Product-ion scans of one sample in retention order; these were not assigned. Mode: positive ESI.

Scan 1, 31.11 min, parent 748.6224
m/z 184.0150 intensidad 1000
m/z 185.0921 intensidad 84
m/z 607.6351 intensidad 128
m/z 624.6150 intensidad 77
m/z 748.6290 intensidad 101

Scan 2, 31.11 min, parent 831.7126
m/z 86.0780 intensidad 73
m/z 184.1330 intensidad 1000
m/z 185.0750 intensidad 277
m/z 186.0381 intensidad 185
m/z 299.0500 intensidad 48
m/z 355.0681 intensidad 90
m/z 648.5940 intensidad 238
m/z 772.5830 intensidad 97

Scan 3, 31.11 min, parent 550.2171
m/z 223.1220 intensidad 99
m/z 226.0331 intensidad 81
m/z 239.1330 intensidad 123
m/z 240.1950 intensidad 162
m/z 241.1220 intensidad 134
m/z 356.7710 intensidad 295
m/z 371.0180 intensidad 80
m/z 383.8000 intensidad 98
m/z 384.7820 intensidad 1000
m/z 426.8600 intensidad 544
m/z 441.1750 intensidad 100
m/z 468.8120 intensidad 366
m/z 497.2961 intensidad 158
m/z 510.9850 intensidad 132

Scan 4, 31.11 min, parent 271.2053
m/z 54.9341 intensidad 252
m/z 57.0350 intensidad 393
m/z 68.9820 intensidad 203
m/z 71.0640 intensidad 245
m/z 81.0200 intensidad 286
m/z 88.0840 intensidad 749
m/z 97.1060 intensidad 247
m/z 99.0541 intensidad 242
m/z 130.0580 intensidad 287
m/z 142.0291 intensidad 1000
m/z 147.1090 intensidad 219
m/z 169.0010 intensidad 246
m/z 215.1630 intensidad 185
m/z 253.2980 intensidad 351

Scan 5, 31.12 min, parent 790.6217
m/z 86.0831 intensidad 40
m/z 184.1320 intensidad 1000
m/z 185.0480 intensidad 212
m/z 186.0470 intensidad 116
m/z 666.7211 intensidad 198

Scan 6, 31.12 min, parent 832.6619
m/z 184.0741 intensidad 1000
m/z 651.5630 intensidad 109
m/z 775.5590 intensidad 57

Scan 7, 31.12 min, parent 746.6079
m/z 184.0361 intensidad 1000
m/z 185.1310 intensidad 189
m/z 588.5941 intensidad 104
m/z 606.6191 intensidad 140
m/z 623.6431 intensidad 54

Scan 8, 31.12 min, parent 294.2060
m/z 56.9150 intensidad 342
m/z 101.1250 intensidad 144
m/z 122.9861 intensidad 109
m/z 123.9750 intensidad 82
m/z 156.9920 intensidad 125
m/z 161.0470 intensidad 598
m/z 162.9941 intensidad 56
m/z 164.9931 intensidad 165
m/z 175.1090 intensidad 66
m/z 179.1271 intensidad 91
m/z 203.0510 intensidad 414
m/z 221.0811 intensidad 1000
m/z 238.1141 intensidad 90
m/z 252.1320 intensidad 61

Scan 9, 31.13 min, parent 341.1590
m/z 54.9620 intensidad 196
m/z 57.0100 intensidad 238
m/z 71.0431 intensidad 167
m/z 73.0180 intensidad 1000
m/z 81.0050 intensidad 107
m/z 83.0470 intensidad 96
m/z 85.1090 intensidad 149
m/z 90.9840 intensidad 879
m/z 95.0351 intensidad 102
m/z 99.0611 intensidad 892
m/z 109.0991 intensidad 94
m/z 123.0891 intensidad 96
m/z 285.3521 intensidad 98
m/z 324.9500 intensidad 364

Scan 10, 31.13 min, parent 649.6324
m/z 184.0680 intensidad 47
m/z 252.2290 intensidad 124
m/z 253.1680 intensidad 57
m/z 264.2591 intensidad 1000
m/z 265.2560 intensidad 802
m/z 282.2930 intensidad 89
m/z 283.3070 intensidad 92
m/z 550.0161 intensidad 45
m/z 613.6370 intensidad 92
m/z 631.5790 intensidad 275

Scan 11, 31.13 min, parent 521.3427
m/z 56.9400 intensidad 61
m/z 95.0740 intensidad 93
m/z 97.0051 intensidad 55
m/z 102.1401 intensidad 141
m/z 104.0840 intensidad 547
m/z 109.0470 intensidad 61
m/z 123.0831 intensidad 67
m/z 148.8971 intensidad 61
m/z 184.0921 intensidad 1000
m/z 185.1071 intensidad 346
m/z 264.3040 intensidad 62
m/z 298.8900 intensidad 73
m/z 299.2750 intensidad 49
m/z 503.2990 intensidad 171

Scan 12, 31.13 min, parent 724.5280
m/z 68.9581 intensidad 203
m/z 93.0320 intensidad 151
m/z 95.0530 intensidad 181
m/z 119.0640 intensidad 227
m/z 146.8771 intensidad 599
m/z 183.8560 intensidad 139
m/z 203.1180 intensidad 189
m/z 266.2191 intensidad 310
m/z 361.2320 intensidad 1000
m/z 364.2771 intensidad 520
m/z 541.4130 intensidad 207
m/z 578.6710 intensidad 443
m/z 600.4670 intensidad 459
m/z 665.4310 intensidad 386

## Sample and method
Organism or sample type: Homo sapiens
MS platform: Orbitrap Eclipse
Study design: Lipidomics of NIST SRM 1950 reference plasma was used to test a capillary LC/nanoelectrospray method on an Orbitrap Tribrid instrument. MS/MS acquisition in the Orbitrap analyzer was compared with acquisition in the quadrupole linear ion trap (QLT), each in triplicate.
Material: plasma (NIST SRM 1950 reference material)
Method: MS/MS in quadrupole linear ion trap
Project: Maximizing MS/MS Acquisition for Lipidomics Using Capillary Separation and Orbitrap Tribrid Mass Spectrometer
